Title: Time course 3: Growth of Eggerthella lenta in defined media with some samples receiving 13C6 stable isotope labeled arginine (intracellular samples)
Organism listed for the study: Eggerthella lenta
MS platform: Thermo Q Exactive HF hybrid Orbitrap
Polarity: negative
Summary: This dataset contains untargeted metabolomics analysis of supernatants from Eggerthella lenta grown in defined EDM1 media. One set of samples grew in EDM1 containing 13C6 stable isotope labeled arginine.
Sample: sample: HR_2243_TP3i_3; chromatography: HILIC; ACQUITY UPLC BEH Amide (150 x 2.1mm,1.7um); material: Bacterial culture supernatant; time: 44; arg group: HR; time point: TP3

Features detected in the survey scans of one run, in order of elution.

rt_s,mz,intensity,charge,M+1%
70,318.8714,7.7e4,-,-
70,134.0472,7.6e4,-,-
70,240.8555,6.5e4,-,-
70,222.8300,6.2e4,-,-
70,112.6481,5.5e4,-,-
70,113.3246,5.4e4,-,-
70,300.8465,4.7e4,-,-
70,180.9731,4.6e4,-,-
70,277.8211,4.4e4,-,-
70,277.1447,4.3e4,-,-
70,360.8576,4.0e4,-,-
70,263.8897,3.0e4,-,-
70,141.0306,2.8e4,-,-
70,221.8426,2.5e4,-,-
70,159.0857,2.5e4,-,-
70,286.1849,2.3e4,-,-
70,297.8694,2.2e4,-,-
70,302.8431,1.9e4,-,-
70,110.0247,1.8e4,-,-
71,267.8743,1.7e5,-,-
71,275.9061,9.5e4,-,-
71,214.1451,8.2e4,-,-
71,291.8986,6.8e4,-,-
71,224.8271,6.3e4,-,-
71,290.9004,6.0e4,-,-
71,228.0702,4.6e4,-,-
71,263.8821,3.3e4,-,-
71,136.8945,3.1e4,-,-
71,213.0733,2.9e4,-,-
71,211.9146,2.8e4,-,-
72,261.8925,3.3e4,-,-
72,334.8638,2.9e4,-,-
72,299.8663,2.5e4,-,-
72,321.2107,2.2e4,-,-
72,185.8960,2.0e4,-,-
72,180.8997,1.2e5,-,-
72,161.9137,7.9e4,-,-
72,187.9289,7.1e4,-,-
72,207.8370,3.7e4,-,-
72,221.9030,3.3e4,-,-
